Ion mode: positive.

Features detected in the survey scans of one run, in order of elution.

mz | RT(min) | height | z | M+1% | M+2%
125.096 | 7.66 | 5.1e0 | - | - | -
280.092 | 7.67 | 1.7e1 | - | - | -
185.159 | 7.68 | 6.1e0 | - | - | -
100.510 | 7.69 | 1.6e1 | - | - | -
169.982 | 7.69 | 1.6e1 | - | - | -
118.091 | 7.69 | 5.1e0 | - | - | -
115.083 | 7.69 | 3.0e0 | - | - | -
102.127 | 7.70 | 4.1e0 | - | - | -
159.969 | 7.70 | 1.6e1 | - | - | -
241.886 | 7.70 | 1.1e1 | - | - | -
199.994 | 7.70 | 1.0e1 | - | - | -
111.984 | 7.71 | 2.5e1 | - | - | -
277.105 | 7.71 | 8.1e0 | - | - | -
112.519 | 7.72 | 9.1e0 | - | - | -
143.962 | 7.73 | 1.4e1 | - | - | -
171.991 | 7.74 | 1.6e1 | - | - | -
111.521 | 7.75 | 1.5e1 | - | - | -
143.038 | 7.75 | 4.1e0 | - | - | -
257.904 | 7.75 | 3.0e0 | - | - | -
650.249 | 7.75 | 3.0e0 | - | - | -
112.956 | 7.76 | 2.0e1 | - | - | -
275.898 | 7.76 | 5.1e0 | - | - | -
110.518 | 7.78 | 6.1e0 | - | - | -
158.005 | 7.79 | 1.9e1 | - | - | -
154.988 | 7.80 | 2.1e1 | - | - | -
140.995 | 7.80 | 7.1e0 | - | - | -
100.015 | 7.80 | 5.1e0 | - | - | -
153.974 | 7.81 | 5.1e0 | - | - | -
176.975 | 7.83 | 5.1e0 | - | - | -
282.913 | 7.83 | 5.1e0 | - | - | -
101.069 | 7.84 | 4.9e0 | - | - | -
143.964 | 7.85 | 1.8e1 | - | - | -
147.939 | 7.85 | 2.0e0 | - | - | -
145.934 | 7.86 | 1.7e1 | - | - | -
124.962 | 7.86 | 7.1e0 | - | - | -
126.959 | 7.86 | 6.3e0 | - | - | -
684.241 | 7.86 | 1.2e1 | - | - | -
139.960 | 7.86 | 5.1e0 | - | - | -
160.964 | 7.86 | 4.1e0 | - | - | -
321.878 | 7.86 | 3.4e0 | - | - | -
111.984 | 7.87 | 2.4e1 | - | - | -
154.992 | 7.87 | 2.2e1 | - | - | -
113.017 | 7.87 | 9.1e0 | - | - | -
114.968 | 7.89 | 1.2e1 | - | - | -
681.281 | 7.89 | 1.0e1 | - | - | -
642.261 | 7.89 | 5.1e0 | - | - | -
127.970 | 7.89 | 5.1e0 | - | - | -
139.026 | 7.89 | 4.1e0 | - | - | -
617.242 | 7.90 | 7.1e0 | - | - | -
171.997 | 7.91 | 2.1e1 | - | - | -
283.246 | 7.91 | 2.1e1 | - | - | -
102.131 | 7.91 | 5.1e0 | - | - | -
113.012 | 7.92 | 6.1e0 | - | - | -
529.287 | 7.92 | 5.8e0 | - | - | -
101.511 | 7.92 | 5.1e0 | - | - | -
115.966 | 7.92 | 2.3e1 | - | - | -
636.230 | 7.93 | 1.9e1 | - | - | -
143.961 | 7.93 | 1.5e1 | - | - | -
184.982 | 7.93 | 1.4e1 | - | - | -
199.986 | 7.93 | 7.1e0 | - | - | -
102.501 | 7.93 | 5.1e0 | - | - | -
159.968 | 7.94 | 2.0e1 | - | - | -
684.268 | 7.94 | 7.0e0 | - | - | -
569.323 | 7.95 | 6.1e0 | - | - | -
641.254 | 7.96 | 8.1e0 | - | - | -
100.009 | 7.96 | 7.1e0 | - | - | -
124.959 | 7.97 | 6.1e0 | - | - | -
304.886 | 7.97 | 5.1e0 | - | - | -
171.148 | 7.97 | 5.1e0 | - | - | -
681.294 | 7.98 | 3.8e0 | - | - | -
163.991 | 7.98 | 3.0e0 | - | - | -
568.310 | 7.99 | 2.0e1 | - | - | -
171.992 | 7.99 | 1.7e1 | - | - | -
137.987 | 7.99 | 5.1e0 | - | - | -
567.317 | 8.00 | 3.7e1 | - | - | -
140.997 | 8.00 | 1.2e1 | - | - | -
102.018 | 8.00 | 8.1e0 | - | - | -
111.525 | 8.01 | 1.0e1 | - | - | -
114.976 | 8.01 | 9.1e0 | - | - | -
640.250 | 8.02 | 9.1e0 | - | - | -
100.013 | 8.02 | 9.1e0 | - | - | -
185.982 | 8.02 | 4.1e0 | - | - | -
112.193 | 8.02 | 2.0e0 | - | - | -
111.986 | 8.03 | 2.6e1 | - | - | -
638.251 | 8.03 | 2.2e1 | - | - | -
129.947 | 8.03 | 4.1e0 | - | - | -
241.894 | 8.04 | 1.7e1 | - | - | -
101.010 | 8.04 | 6.1e0 | - | - | -
113.017 | 8.05 | 6.1e0 | - | - | -
117.932 | 8.07 | 9.1e0 | - | - | -
126.956 | 8.07 | 5.4e0 | - | - | -
125.959 | 8.07 | 3.0e0 | - | - | -
101.972 | 8.07 | 2.6e0 | - | - | -
169.978 | 8.08 | 2.2e1 | - | - | -
140.996 | 8.08 | 1.0e1 | - | - | -
184.990 | 8.08 | 2.1e1 | - | - | -
111.519 | 8.08 | 1.5e1 | - | - | -
112.520 | 8.08 | 1.1e1 | - | - | -
131.974 | 8.08 | 7.1e0 | - | - | -
392.303 | 8.08 | 2.0e0 | - | - | -
127.968 | 8.10 | 6.1e0 | - | - | -
259.886 | 8.10 | 4.1e0 | - | - | -
115.967 | 8.11 | 2.2e1 | - | - | -
156.970 | 8.11 | 1.9e1 | - | - | -
110.020 | 8.12 | 2.9e1 | - | - | -
159.967 | 8.12 | 2.2e1 | - | - | -
199.990 | 8.12 | 7.1e0 | - | - | -
149.955 | 8.13 | 1.7e1 | - | - | -
275.893 | 8.13 | 8.1e0 | - | - | -
130.012 | 8.13 | 8.1e0 | - | - | -
147.970 | 8.14 | 8.1e0 | - | - | -
102.014 | 8.14 | 7.7e0 | - | - | -
124.962 | 8.14 | 7.1e0 | - | - | -
115.963 | 8.15 | 1.9e1 | - | - | -
140.998 | 8.15 | 7.1e0 | - | - | -
184.986 | 8.16 | 2.0e1 | - | - | -
111.523 | 8.16 | 1.6e1 | - | - | -
111.987 | 8.17 | 2.1e1 | - | - | -
258.893 | 8.17 | 1.9e1 | - | - | -
113.017 | 8.17 | 9.1e0 | - | - | -
117.963 | 8.18 | 1.2e1 | - | - | -
126.962 | 8.18 | 1.1e1 | - | - | -
204.965 | 8.19 | 6.1e0 | - | - | -
145.934 | 8.20 | 1.3e1 | - | - | -
143.963 | 8.20 | 1.3e1 | - | - | -
140.994 | 8.20 | 1.2e1 | - | - | -
102.032 | 8.20 | 6.9e0 | - | - | -
184.006 | 8.20 | 2.0e0 | - | - | -
112.517 | 8.21 | 1.1e1 | - | - | -
149.959 | 8.21 | 9.1e0 | - | - | -
211.167 | 8.21 | 4.1e0 | - | - | -
170.984 | 8.22 | 4.1e0 | - | - | -
169.985 | 8.23 | 2.4e1 | - | - | -
111.982 | 8.23 | 2.4e1 | - | - | -
114.968 | 8.23 | 1.7e1 | - | - | -
100.957 | 8.23 | 3.0e0 | - | - | -
182.185 | 8.24 | 2.0e0 | - | - | -
158.004 | 8.25 | 1.5e1 | - | - | -
165.988 | 8.25 | 1.2e1 | - | - | -
178.992 | 8.25 | 3.0e0 | - | - | -
154.990 | 8.25 | 2.3e1 | - | - | -
139.993 | 8.25 | 1.8e1 | - | - | -
143.960 | 8.25 | 1.3e1 | - | - | -
389.834 | 8.25 | 3.0e0 | - | - | -
117.938 | 8.26 | 1.0e1 | - | - | -
138.977 | 8.26 | 1.0e1 | - | - | -
187.968 | 8.26 | 6.1e0 | - | - | -
148.976 | 8.26 | 3.0e0 | - | - | -
159.968 | 8.27 | 1.9e1 | - | - | -
155.990 | 8.28 | 6.1e0 | - | - | -
143.042 | 8.28 | 4.1e0 | - | - | -
199.988 | 8.29 | 1.0e1 | - | - | -
117.967 | 8.29 | 9.0e0 | - | - | -
153.995 | 8.29 | 5.1e0 | - | - | -
124.962 | 8.29 | 4.1e0 | - | - | -
228.201 | 8.30 | 3.8e1 | - | - | -
171.995 | 8.30 | 1.8e1 | - | - | -
149.948 | 8.30 | 9.1e0 | - | - | -
100.013 | 8.30 | 7.1e0 | - | - | -
148.976 | 8.30 | 3.0e0 | - | - | -
142.993 | 8.31 | 3.9e0 | - | - | -
166.996 | 8.31 | 2.0e0 | - | - | -
154.994 | 8.32 | 1.7e1 | - | - | -
241.886 | 8.33 | 2.2e1 | - | - | -
102.018 | 8.34 | 8.1e0 | - | - | -
158.153 | 8.34 | 5.9e0 | - | - | -
228.199 | 8.35 | 2.7e1 | - | - | -
130.008 | 8.35 | 1.2e1 | - | - | -
211.168 | 8.35 | 5.1e0 | - | - | -
124.960 | 8.35 | 4.1e0 | - | - | -
169.977 | 8.36 | 2.1e1 | - | - | -
145.932 | 8.36 | 1.8e1 | - | - | -
112.522 | 8.36 | 6.1e0 | - | - | -
195.133 | 8.36 | 5.1e0 | - | - | -
114.973 | 8.38 | 1.8e1 | - | - | -
111.520 | 8.38 | 1.3e1 | - | - | -
115.969 | 8.40 | 2.3e1 | - | - | -
236.947 | 8.40 | 1.8e1 | - | - | -
143.964 | 8.40 | 1.7e1 | - | - | -
100.013 | 8.40 | 7.1e0 | - | - | -
139.990 | 8.41 | 2.2e1 | - | - | -
149.956 | 8.41 | 1.2e1 | - | - | -
126.961 | 8.41 | 8.1e0 | - | - | -
565.306 | 8.43 | 7.1e0 | - | - | -
171.992 | 8.44 | 1.3e1 | - | - | -
208.944 | 8.44 | 6.1e0 | - | - | -
170.985 | 8.44 | 3.0e0 | - | - | -
179.991 | 8.45 | 3.0e0 | - | - | -
182.978 | 8.46 | 1.5e1 | - | - | -
165.978 | 8.46 | 5.1e0 | - | - | -
142.991 | 8.46 | 5.1e0 | - | - | -
138.999 | 8.46 | 4.6e0 | - | - | -
171.147 | 8.47 | 5.1e0 | - | - | -
124.953 | 8.47 | 4.1e0 | - | - | -
184.990 | 8.48 | 1.5e1 | - | - | -
265.109 | 8.48 | 7.1e0 | - | - | -
115.967 | 8.49 | 1.5e1 | - | - | -
111.985 | 8.50 | 2.6e1 | - | - | -
127.973 | 8.51 | 4.1e0 | - | - | -
163.987 | 8.51 | 3.0e0 | - | - | -
169.981 | 8.52 | 1.9e1 | - | - | -
113.519 | 8.52 | 4.1e0 | - | - | -
158.003 | 8.52 | 2.0e1 | - | - | -
113.015 | 8.52 | 1.3e1 | - | - | -
156.000 | 8.52 | 2.0e0 | - | - | -
101.065 | 8.54 | 6.1e0 | - | - | -
154.994 | 8.55 | 2.0e1 | - | - | -
124.969 | 8.55 | 5.3e0 | - | - | -
176.972 | 8.56 | 1.1e1 | - | - | -
110.019 | 8.57 | 3.1e1 | - | - | -
145.935 | 8.57 | 1.8e1 | - | - | -
144.981 | 8.57 | 5.3e0 | - | - | -
142.959 | 8.58 | 7.1e0 | - | - | -
114.079 | 8.59 | 4.5e0 | - | - | -
112.087 | 8.59 | 3.0e0 | - | - | -
115.969 | 8.60 | 2.5e1 | - | - | -
101.074 | 8.60 | 7.1e0 | - | - | -
131.974 | 8.60 | 5.1e0 | - | - | -
153.005 | 8.60 | 3.3e0 | - | - | -
114.975 | 8.61 | 1.0e1 | - | - | -
111.522 | 8.62 | 2.0e1 | - | - | -
109.020 | 8.62 | 4.1e0 | - | - | -
145.932 | 8.63 | 1.6e1 | - | - | -
139.991 | 8.63 | 2.2e1 | - | - | -
115.966 | 8.63 | 2.1e1 | - | - | -
140.995 | 8.63 | 1.8e1 | - | - | -
167.985 | 8.63 | 4.1e0 | - | - | -
102.507 | 8.63 | 3.0e0 | - | - | -
101.076 | 8.64 | 4.1e0 | - | - | -
430.795 | 8.64 | 3.0e0 | - | - | -
610.751 | 8.64 | 2.0e0 | - | - | -
114.970 | 8.65 | 1.2e1 | - | - | -
127.965 | 8.65 | 4.1e0 | - | - | -
137.962 | 8.66 | 3.0e0 | - | - | -
109.023 | 8.69 | 3.0e0 | - | - | -
178.992 | 8.70 | 4.1e0 | - | - | -
167.999 | 8.71 | 2.0e0 | - | - | -
139.990 | 8.72 | 2.5e1 | - | - | -
112.961 | 8.72 | 1.7e1 | - | - | -
112.522 | 8.72 | 1.1e1 | - | - | -
187.963 | 8.72 | 5.1e0 | - | - | -
169.980 | 8.74 | 2.1e1 | - | - | -
110.518 | 8.74 | 5.1e0 | - | - | -
148.963 | 8.74 | 2.0e0 | - | - | -
140.996 | 8.76 | 1.5e1 | - | - | -
115.969 | 8.77 | 1.9e1 | - | - | -
159.969 | 8.77 | 1.8e1 | - | - | -
114.969 | 8.77 | 1.5e1 | - | - | -
275.890 | 8.78 | 8.1e0 | - | - | -
102.523 | 8.78 | 3.0e0 | - | - | -
303.892 | 8.79 | 1.6e1 | - | - | -
176.970 | 8.79 | 5.1e0 | - | - | -
143.965 | 8.79 | 1.3e1 | - | - | -
137.988 | 8.81 | 8.1e0 | - | - | -
102.506 | 8.81 | 4.1e0 | - | - | -
100.510 | 8.82 | 3.1e1 | - | - | -
158.006 | 8.82 | 1.7e1 | - | - | -
199.989 | 8.82 | 1.0e1 | - | - | -
100.008 | 8.82 | 7.8e0 | - | - | -
140.957 | 8.82 | 7.3e0 | - | - | -
112.518 | 8.83 | 9.3e0 | - | - | -
147.970 | 8.83 | 6.1e0 | - | - | -
115.967 | 8.84 | 2.1e1 | - | - | -
145.932 | 8.85 | 1.7e1 | - | - | -
171.993 | 8.85 | 1.4e1 | - | - | -
102.031 | 8.85 | 7.1e0 | - | - | -
114.077 | 8.85 | 4.1e0 | - | - | -
113.016 | 8.87 | 1.4e1 | - | - | -
258.890 | 8.88 | 1.7e1 | - | - | -
213.893 | 8.88 | 4.1e0 | - | - | -
126.959 | 8.89 | 8.2e0 | - | - | -
115.965 | 8.90 | 2.3e1 | - | - | -
117.962 | 8.91 | 8.1e0 | - | - | -
149.962 | 8.91 | 7.3e0 | - | - | -
370.842 | 8.92 | 4.1e0 | - | - | -
114.972 | 8.93 | 8.1e0 | - | - | -
131.976 | 8.93 | 3.0e0 | - | - | -
139.993 | 8.94 | 2.0e1 | - | - | -
144.983 | 8.94 | 6.5e0 | - | - | -
112.520 | 8.95 | 1.2e1 | - | - | -
169.978 | 8.96 | 1.6e1 | - | - | -
143.038 | 8.97 | 4.1e0 | - | - | -
143.963 | 8.98 | 2.1e1 | - | - | -
111.983 | 8.98 | 1.8e1 | - | - | -
110.522 | 8.99 | 6.1e0 | - | - | -
112.517 | 9.00 | 1.1e1 | - | - | -
149.946 | 9.00 | 5.1e0 | - | - | -
158.008 | 9.01 | 2.8e1 | - | - | -
121.069 | 9.02 | 3.3e1 | - | - | -
101.508 | 9.02 | 3.0e0 | - | - | -
117.941 | 9.03 | 9.8e0 | - | - | -
467.225 | 9.03 | 9.1e0 | - | - | -
149.023 | 9.03 | 8.1e0 | - | - | -
138.980 | 9.03 | 6.4e0 | - | - | -
156.959 | 9.03 | 6.1e0 | - | - | -
184.986 | 9.04 | 2.0e1 | - | - | -
466.232 | 9.05 | 3.3e1 | - | - | -
130.009 | 9.06 | 1.1e1 | - | - | -
119.050 | 9.06 | 4.1e0 | - | - | -
171.991 | 9.07 | 1.8e1 | - | - | -
112.523 | 9.07 | 9.1e0 | - | - | -
129.047 | 9.07 | 5.1e0 | - | - | -
474.246 | 9.08 | 3.7e1 | - | - | -
106.075 | 9.09 | 6.2e0 | - | - | -
236.951 | 9.10 | 1.3e1 | - | - | -
491.148 | 9.11 | 3.0e0 | - | - | -
213.900 | 9.11 | 2.0e0 | - | - | -
140.996 | 9.12 | 1.1e1 | - | - | -
101.070 | 9.12 | 7.1e0 | - | - | -
112.105 | 9.12 | 3.0e0 | - | - | -
172.001 | 9.13 | 1.3e1 | - | - | -
140.957 | 9.13 | 7.1e0 | - | - | -
105.069 | 9.14 | 2.6e1 | - | - | -
486.094 | 9.14 | 1.2e1 | - | - | -
102.019 | 9.14 | 6.7e0 | - | - | -
111.986 | 9.15 | 2.4e1 | - | - | -
114.971 | 9.15 | 1.6e1 | - | - | -
131.970 | 9.15 | 5.1e0 | - | - | -
114.015 | 9.15 | 4.1e0 | - | - | -
125.968 | 9.16 | 4.1e0 | - | - | -
430.231 | 9.16 | 2.0e0 | - | - | -
148.972 | 9.17 | 4.1e0 | - | - | -
213.891 | 9.17 | 2.0e0 | - | - | -
433.242 | 9.18 | 2.0e1 | - | - | -
117.954 | 9.18 | 1.5e1 | - | - | -
137.991 | 9.18 | 6.1e0 | - | - | -
248.021 | 9.18 | 2.0e0 | - | - | -
243.885 | 9.18 | 1.1e1 | - | - | -
282.907 | 9.18 | 5.8e0 | - | - | -
116.974 | 9.18 | 5.1e0 | - | - | -
158.008 | 9.19 | 2.0e1 | - | - | -
404.200 | 9.19 | 1.6e1 | - | - | -
139.993 | 9.20 | 2.1e1 | - | - | -
112.962 | 9.20 | 1.6e1 | - | - | -
487.119 | 9.20 | 8.1e0 | - | - | -
102.096 | 9.20 | 6.1e0 | - | - | -
388.962 | 9.20 | 2.0e0 | - | - | -
419.235 | 9.22 | 2.5e1 | - | - | -
241.889 | 9.22 | 2.4e1 | - | - | -
145.933 | 9.22 | 1.6e1 | - | - | -
410.165 | 9.22 | 7.4e0 | - | - | -
468.231 | 9.22 | 3.0e0 | - | - | -
113.018 | 9.23 | 1.2e1 | - | - | -
114.975 | 9.23 | 1.0e1 | - | - | -
129.949 | 9.23 | 6.1e0 | - | - | -
154.994 | 9.23 | 1.9e1 | - | - | -
102.033 | 9.23 | 9.1e0 | - | - | -
161.108 | 9.23 | 3.0e0 | - | - | -
409.165 | 9.24 | 3.9e1 | - | - | -
176.981 | 9.24 | 7.1e0 | - | - | -
124.957 | 9.24 | 4.1e0 | - | - | -
105.072 | 9.25 | 3.5e1 | - | - | -
474.257 | 9.25 | 2.7e1 | - | - | -
267.132 | 9.25 | 2.0e1 | - | - | -
143.962 | 9.25 | 1.5e1 | - | - | -
487.085 | 9.25 | 4.1e0 | - | - | -
130.008 | 9.26 | 7.1e0 | - | - | -
178.993 | 9.26 | 3.0e0 | - | - | -
111.524 | 9.27 | 1.8e1 | - | - | -
121.063 | 9.27 | 1.2e1 | - | - | -
115.968 | 9.28 | 2.2e1 | - | - | -
112.517 | 9.28 | 1.2e1 | - | - | -
126.960 | 9.28 | 7.1e0 | - | - | -
147.970 | 9.29 | 5.1e0 | - | - | -
159.974 | 9.29 | 1.4e1 | - | - | -
171.996 | 9.29 | 1.3e1 | - | - | -
102.504 | 9.30 | 4.1e0 | - | - | -
110.019 | 9.31 | 3.8e1 | - | - | -
114.966 | 9.31 | 1.2e1 | - | - | -
253.915 | 9.32 | 3.0e0 | - | - | -
142.956 | 9.33 | 5.1e0 | - | - | -
304.892 | 9.34 | 7.1e0 | - | - | -
432.245 | 9.34 | 4.1e0 | - | - | -
102.135 | 9.34 | 4.1e0 | - | - | -
112.967 | 9.36 | 2.0e1 | - | - | -
139.989 | 9.38 | 2.7e1 | - | - | -
111.522 | 9.39 | 2.1e1 | - | - | -
282.905 | 9.39 | 4.5e0 | - | - | -
250.998 | 9.40 | 2.0e0 | - | - | -
111.982 | 9.40 | 2.2e1 | - | - | -
110.522 | 9.41 | 6.1e0 | - | - | -
100.009 | 9.42 | 6.2e0 | - | - | -
145.937 | 9.43 | 1.4e1 | - | - | -
126.959 | 9.43 | 5.1e0 | - | - | -
168.983 | 9.43 | 2.0e0 | - | - | -
113.018 | 9.44 | 1.7e1 | - | - | -
109.525 | 9.44 | 3.0e0 | - | - | -
182.967 | 9.45 | 1.5e1 | - | - | -
176.971 | 9.45 | 8.1e0 | - | - | -
112.961 | 9.46 | 1.4e1 | - | - | -
101.079 | 9.46 | 6.1e0 | - | - | -
102.127 | 9.46 | 5.1e0 | - | - | -
102.010 | 9.47 | 7.1e0 | - | - | -
275.897 | 9.47 | 6.1e0 | - | - | -
114.067 | 9.47 | 4.1e0 | - | - | -
147.970 | 9.48 | 7.1e0 | - | - | -
171.993 | 9.49 | 1.5e1 | - | - | -
131.979 | 9.50 | 3.0e0 | - | - | -
182.985 | 9.50 | 2.1e1 | - | - | -
327.017 | 9.51 | 2.0e0 | - | - | -
